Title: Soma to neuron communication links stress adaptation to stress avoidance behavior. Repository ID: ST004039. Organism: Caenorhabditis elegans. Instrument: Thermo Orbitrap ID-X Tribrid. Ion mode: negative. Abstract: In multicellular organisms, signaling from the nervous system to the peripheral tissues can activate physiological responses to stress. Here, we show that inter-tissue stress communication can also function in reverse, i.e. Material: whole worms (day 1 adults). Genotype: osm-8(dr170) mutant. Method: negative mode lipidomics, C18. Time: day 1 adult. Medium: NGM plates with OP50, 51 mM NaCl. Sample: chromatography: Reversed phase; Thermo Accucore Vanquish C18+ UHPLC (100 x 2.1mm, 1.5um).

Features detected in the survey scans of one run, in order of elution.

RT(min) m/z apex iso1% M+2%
13.30 373.2591 3.5e4 - -
13.32 859.6501 9.4e4 - -
13.32 1008.6113 5.7e4 - -
13.32 685.5043 4.5e4 - -
13.32 822.5256 4.3e4 - -
13.35 690.5069 1.6e5 32 -
13.35 481.2286 4.6e4 - -
13.37 774.5645 7.9e4 - -
13.40 851.6480 1.5e5 57 -
13.40 392.2001 3.3e4 - -
13.42 619.4426 8.5e4 - -
13.42 454.1926 3.9e4 - -
13.45 762.5432 1.3e5 46 -
13.45 744.5547 1.3e5 42 -
13.45 727.5276 1.1e5 - -
13.45 768.5537 5.9e4 - -
13.45 436.1819 3.5e4 - -
13.48 742.5386 2.0e5 43 -
13.48 852.6110 1.1e5 36 -
13.48 868.5671 4.9e4 - -
13.48 510.2187 4.4e4 - -
13.48 299.0059 4.2e4 - -
13.48 849.5263 4.0e4 - -
13.48 894.6211 3.9e4 - -
13.48 706.3178 3.3e4 - -
13.48 494.2235 3.2e4 - -
13.50 747.5532 4.2e4 68 -
13.50 798.5640 4.1e4 - -
13.50 499.2908 3.3e4 - -
13.50 470.1874 3.2e4 - -
13.50 479.2128 3.2e4 - -
13.53 736.5278 5.7e4 - -
13.53 305.0229 5.6e4 - -
13.53 674.5117 4.7e4 - -
13.55 868.6056 1.7e5 61 -
13.55 596.5258 8.3e4 - -
13.55 437.3057 7.8e4 - -
13.55 782.5693 4.6e4 - -
13.60 810.5640 1.3e5 43 -
13.60 848.5406 6.9e4 - -
13.63 628.5520 8.3e4 - -
13.63 906.6214 6.6e4 55 -
13.63 900.5932 4.5e4 - -
13.68 713.2878 2.0e5 27 -
13.68 710.3133 1.1e5 - -
13.68 699.5195 5.8e4 - -
13.68 858.5812 4.4e4 - -
13.70 626.5359 9.7e4 39 -
13.73 317.9765 4.9e4 - -
13.73 476.2577 4.2e4 - -
13.73 327.1082 3.5e4 - -
13.73 451.2545 3.4e4 - -
13.75 964.6242 1.5e5 67 20
13.75 726.5433 1.2e5 51 -
13.75 757.5850 4.6e4 - -
13.78 939.6638 2.1e5 44 -
13.78 830.5306 1.8e5 54 -
13.78 690.5070 1.5e5 41 -
13.78 740.5226 5.9e4 - -
13.81 483.3684 3.3e4 - -
13.81 912.5322 3.2e4 - -
13.83 836.5404 8.7e4 - -
13.83 323.1497 4.5e4 - -
13.83 467.3737 4.3e4 - -
13.83 297.0973 4.2e4 - -
13.83 415.3060 4.1e4 - -
13.83 392.2003 4.0e4 - -
13.83 397.2590 4.0e4 - -
13.83 427.3423 3.8e4 - -
13.83 474.2858 3.8e4 - -
13.83 260.1583 3.3e4 - -
13.83 520.2840 3.3e4 - -
13.83 309.1340 3.3e4 - -
13.83 565.2861 3.3e4 - -
13.86 699.5193 5.0e4 - -
13.86 561.3278 4.5e4 - -
13.86 270.2154 4.3e4 - -
13.86 457.3166 3.9e4 - -
13.86 455.3009 3.8e4 - -
13.86 559.3483 3.4e4 - -
13.86 446.2472 3.4e4 - -
13.88 387.2747 5.3e4 - -
13.88 547.2389 3.7e4 - -
13.88 348.1741 3.5e4 - -
13.88 446.2107 3.2e4 - -
13.91 806.5905 2.1e5 46 -
13.91 545.4570 1.7e5 35 -
13.91 773.5707 1.5e5 - -
13.91 1460.0695 8.3e4 108 51
13.91 478.2372 4.7e4 - -
13.91 409.2953 4.5e4 - -
13.91 273.9784 4.5e4 - -
13.91 288.1168 3.9e4 - -
13.91 455.3737 3.4e4 - -
13.91 357.1186 3.3e4 - -
13.93 906.5439 5.9e4 - -
13.93 357.2642 4.9e4 - -
13.93 515.3220 4.6e4 - -
13.93 485.3115 4.2e4 - -
13.93 573.3275 3.8e4 - -
13.93 267.1599 3.7e4 - -
13.96 774.5646 2.2e5 42 -
13.96 798.5634 1.8e5 53 28
13.96 914.6088 1.2e5 - -
13.96 747.5537 1.1e5 58 -
13.96 700.5267 7.9e4 - -
13.96 376.1689 6.6e4 - -
13.96 339.1808 6.4e4 - -
13.96 376.2054 4.0e4 - -
13.96 561.2548 3.9e4 - -
13.96 575.2702 3.8e4 - -
13.96 358.1584 3.4e4 - -
13.98 801.5634 1.3e5 - -
13.98 803.6266 7.7e4 - -
13.98 849.5850 5.8e4 - -
13.98 474.2422 4.3e4 - -
14.01 790.4048 1.5e5 72 29
14.01 995.6896 7.3e4 - -
14.01 345.1186 4.4e4 - -
14.01 397.2954 3.8e4 - -
14.03 300.1531 5.3e4 - -
14.03 281.1756 3.7e4 - -
14.03 429.3216 3.6e4 - -
14.03 461.3115 3.3e4 - -
14.03 603.3015 3.3e4 - -
14.06 812.5799 7.4e4 - -
14.06 519.3170 5.4e4 - -
14.06 469.3530 4.8e4 - -
14.06 395.3162 4.7e4 - -
14.06 448.2266 4.5e4 - -
14.06 460.2630 4.4e4 - -
14.06 416.2003 4.2e4 - -
14.06 549.2547 3.9e4 - -
14.06 477.1971 3.4e4 - -
14.06 485.3478 3.4e4 - -
14.09 847.5805 1.4e5 55 -
14.09 830.5908 1.0e5 - -
14.09 409.3318 4.3e4 - -
14.09 497.3841 3.4e4 - -
14.09 543.2808 3.4e4 - -
14.09 460.2264 3.4e4 - -
14.11 639.5675 1.4e5 - -
14.11 1008.6118 9.5e4 - -
14.11 787.5955 6.1e4 - -
14.11 416.0215 4.4e4 - -
14.11 906.6215 4.4e4 - -
14.11 559.2754 4.4e4 - -
14.11 561.3276 3.7e4 - -
14.11 415.1602 3.6e4 - -
14.11 477.3064 3.6e4 - -
14.11 254.2204 3.6e4 - -
14.11 402.2210 3.4e4 - -
14.11 537.3462 3.3e4 - -
14.14 820.5620 7.9e4 - -
14.14 736.5278 6.3e4 - -
14.14 784.5845 4.4e4 - -
14.14 294.1790 3.9e4 - -
14.14 373.2591 3.9e4 - -
14.14 929.5833 3.5e4 - -
14.16 738.5438 6.4e4 - -
14.16 437.2023 3.5e4 - -
14.19 724.5277 1.0e5 - -
14.19 838.5565 7.6e4 - -
14.21 848.5410 9.6e4 - -
14.24 832.5464 8.9e4 52 -
14.24 759.5542 5.0e4 - -
14.24 317.9765 4.5e4 - -
14.24 728.5230 3.8e4 - -
14.24 433.1710 3.4e4 - -
14.26 597.4915 1.2e5 51 -
14.26 469.2285 3.5e4 - -
14.29 915.6404 1.5e5 57 -
14.29 816.6194 1.0e5 59 -
14.29 836.6113 5.3e4 - -
14.29 771.5731 5.1e4 - -
14.29 459.1867 4.1e4 - -
14.29 270.2518 3.9e4 - -
14.29 445.1708 3.6e4 - -
14.31 381.3733 2.2e5 27 -
14.31 806.5904 6.5e4 - -
14.31 621.4733 5.2e4 - -
14.31 321.1917 4.8e4 - -
14.31 587.3068 3.9e4 - -
14.31 446.2109 3.3e4 - -
14.34 1025.7001 1.7e5 60 -
14.34 768.5548 1.6e5 78 -
14.34 798.5254 1.4e5 43 -
14.34 762.5642 6.4e4 - -
14.34 941.6273 4.1e4 - -
14.34 589.2859 4.1e4 - -
14.34 283.2559 3.6e4 - -
14.34 253.1807 3.4e4 - -
14.36 828.5748 2.1e5 43 -
14.36 702.5513 1.8e5 - -
14.36 785.5302 7.7e4 - -
14.36 258.1426 4.9e4 - -
14.39 673.5042 2.2e5 52 -
14.39 675.5328 7.4e4 - -
14.39 894.6210 5.9e4 - -
14.42 764.5588 9.2e4 - -
14.42 914.6091 6.9e4 - -
14.42 661.5044 6.0e4 - -
14.42 510.2187 3.9e4 - -
14.44 686.5118 7.7e4 - -
14.44 702.4942 6.6e4 41 -
14.44 305.0228 5.9e4 - -
14.44 701.5594 4.8e4 - -
14.44 299.0059 4.3e4 - -
14.44 493.4621 3.4e4 - -
14.47 313.0783 1.6e5 - -
14.47 297.0470 4.2e4 - -
14.47 453.2337 4.1e4 - -
14.47 454.1925 3.9e4 - -
14.49 870.6214 2.2e5 55 -
14.49 393.1762 3.6e4 - -
14.52 906.5439 7.3e4 - -
14.52 754.5381 6.5e4 54 -
14.52 756.5543 4.8e4 - -
14.52 474.2859 4.3e4 - -
14.52 429.2853 3.8e4 - -
14.52 483.3687 3.6e4 - -
14.52 452.1770 3.5e4 - -
14.54 726.5437 1.8e5 43 -
14.54 840.5722 6.8e4 - -
14.54 436.1820 4.3e4 - -
14.54 435.1868 4.1e4 - -
14.54 762.5424 4.0e4 - -
14.54 466.1929 3.5e4 - -
14.57 557.4783 1.9e5 40 -
14.57 848.6454 1.1e5 - -
14.57 738.5435 8.3e4 - -
14.57 301.0927 4.2e4 - -
14.57 563.3070 4.1e4 - -
14.57 297.0974 3.8e4 - -
14.57 450.1974 3.3e4 - -
14.59 868.5674 1.7e5 49 -
14.59 947.6665 8.2e4 57 -
14.59 842.6262 7.3e4 - -
14.59 466.3096 3.5e4 - -
14.62 921.6536 1.3e5 - -
14.62 685.5980 1.1e5 - -
14.62 631.4789 4.7e4 - -
14.64 820.6063 1.1e5 48 -
14.64 816.5749 6.1e4 - -
14.64 884.6368 5.8e4 - -
14.67 772.5853 9.1e4 51 -
14.67 728.5227 7.9e4 - -
14.67 403.2698 7.2e4 - -
14.67 289.0304 4.6e4 - -
14.67 603.3382 4.2e4 - -
14.67 379.2334 3.7e4 - -
14.67 439.3790 3.5e4 - -
14.67 436.2266 3.4e4 - -
14.69 731.5700 1.4e5 - -
14.69 327.2175 1.0e5 - -
14.69 801.5280 5.5e4 - -
14.69 367.1758 5.1e4 - -
14.69 325.2746 5.1e4 - -
14.69 331.2124 4.4e4 - -
14.69 358.1949 4.4e4 - -
14.69 476.2578 4.2e4 - -
14.69 559.3484 3.9e4 - -
14.69 439.3060 3.8e4 - -
14.69 267.1600 3.8e4 - -
14.69 339.2174 3.7e4 - -
14.69 446.2472 3.6e4 - -
14.69 383.3162 3.5e4 - -
14.69 401.2905 3.4e4 - -
14.69 557.2599 3.3e4 - -
14.69 425.2903 3.2e4 - -
14.72 399.2747 8.2e4 - -
14.72 383.2435 6.9e4 - -
14.72 347.2071 6.8e4 - -
14.72 340.2934 5.8e4 - -
14.72 443.3010 5.8e4 - -
14.72 429.2853 5.7e4 - -
14.72 416.2367 5.6e4 - -
14.72 420.2316 5.3e4 - -
14.72 573.2910 5.3e4 - -
14.72 471.2959 4.5e4 - -
14.72 345.1187 4.4e4 - -
14.72 411.2381 4.0e4 - -
14.72 474.2858 3.9e4 - -
14.72 425.2175 3.7e4 - -
14.72 433.1710 3.2e4 - -
14.74 403.2332 1.4e5 - -
14.74 844.6060 1.3e5 61 -
14.74 319.1760 1.2e5 - -
14.74 367.2851 8.3e4 - -
14.74 780.5537 7.5e4 - -
14.74 427.2696 7.0e4 - -
14.74 920.6372 6.6e4 - -
14.74 914.6088 6.2e4 - -
14.74 397.2956 4.9e4 - -
14.74 427.3425 4.5e4 - -
14.74 461.3116 4.3e4 - -
14.74 367.2486 4.2e4 - -
14.74 405.2489 4.1e4 - -
14.74 603.3020 3.7e4 - -
14.77 858.5670 6.8e4 - -
14.77 834.5778 6.5e4 - -
14.77 835.5807 5.9e4 - -
14.77 455.2282 5.4e4 - -
14.77 459.1867 4.9e4 - -
14.77 404.2003 4.8e4 - -
14.77 274.1011 4.8e4 - -
14.77 353.3057 4.8e4 - -
14.77 453.3583 4.5e4 - -
14.77 416.2004 4.2e4 - -
14.77 389.2540 3.7e4 - -
14.77 499.2907 3.6e4 - -
14.77 474.2422 3.6e4 - -
14.77 471.3323 3.5e4 - -
14.77 700.3236 3.5e4 - -
14.80 861.5963 1.4e5 61 -
14.80 725.5354 1.2e5 - -
14.80 325.3110 5.8e4 - -
14.80 344.1791 4.2e4 - -
14.80 455.3737 4.1e4 - -
14.80 286.1376 3.5e4 - -
14.82 1022.6274 8.5e4 64 -
14.82 740.5592 7.8e4 - -
14.82 784.5845 7.5e4 - -
14.82 362.1897 4.4e4 - -
14.82 591.3383 4.3e4 - -
14.82 477.3064 3.9e4 - -
14.82 537.2548 3.5e4 - -
14.82 483.3322 3.2e4 - -
14.82 463.3275 3.2e4 - -
14.85 699.5207 5.0e4 - -
14.87 953.6792 1.0e5 - -
14.87 605.3175 3.9e4 - -
14.90 738.5434 1.5e5 - -
14.90 704.5228 1.2e5 - -
14.90 513.2703 3.7e4 - -
14.90 297.0974 3.6e4 - -
14.90 436.1819 3.4e4 - -
14.92 812.5790 1.2e5 50 -
14.92 796.5459 7.6e4 - -
14.92 674.5122 6.1e4 - -
14.92 838.5572 5.2e4 - -
14.92 814.5476 4.0e4 - -
14.95 812.5414 2.2e5 - -
14.95 757.5574 2.2e5 - -
14.95 870.5824 1.5e5 47 -
14.95 713.5567 1.1e5 - -
14.95 481.2286 4.9e4 - -
14.95 894.5443 3.4e4 - -
14.97 598.5162 1.7e5 - -
14.97 695.5030 1.1e5 - -
14.97 272.1219 7.0e4 - -
14.97 1009.7051 4.2e4 - -
14.97 416.0215 4.2e4 - -
14.97 466.3099 3.7e4 - -
14.97 450.1976 3.5e4 - -
15.00 820.6056 9.4e4 - -
15.00 808.5463 6.8e4 - -
15.00 739.5473 6.2e4 - -
15.00 1007.6898 5.5e4 - -
15.02 675.5193 6.4e4 - -
15.05 850.5567 1.2e5 59 -
15.05 834.5598 5.5e4 - -
15.05 317.9765 4.3e4 - -
15.05 299.0059 3.8e4 - -
15.08 748.3854 1.3e5 37 -
15.08 899.6455 7.1e4 - -
15.08 288.1168 3.8e4 - -
15.10 687.5198 1.9e5 52 -
15.10 966.6394 6.6e4 - -
15.10 954.6396 5.6e4 - -
15.10 782.5310 5.3e4 - -
15.10 577.3228 3.4e4 - -
15.13 850.6721 1.4e5 - -
15.13 784.5851 1.3e5 50 -
15.13 771.5718 6.6e4 - -
15.13 305.0228 4.9e4 - -
15.18 718.5386 1.9e5 53 -
15.18 832.5465 1.5e5 - -
15.18 822.5617 1.1e5 - -
15.20 718.5832 1.8e5 - -
15.23 676.5277 1.3e5 - -
15.23 780.5536 1.2e5 46 -
15.23 681.5667 9.4e4 - -
15.23 802.5955 9.4e4 - -
15.23 637.5043 7.4e4 - -
15.23 441.2125 5.8e4 - -
15.23 397.2955 4.7e4 - -
15.23 563.2704 4.5e4 - -
15.23 483.3321 3.9e4 - -
15.23 294.1791 3.6e4 - -
15.25 814.5957 1.4e5 60 -
15.25 473.2835 1.2e5 29 -
15.25 764.5585 1.1e5 50 -
15.25 431.2647 6.8e4 - -
15.25 455.3372 6.3e4 - -
15.25 357.2642 5.8e4 - -
15.25 427.2697 5.3e4 - -
15.25 499.2544 5.0e4 - -
15.25 551.3069 4.7e4 - -
15.25 575.2703 4.5e4 - -
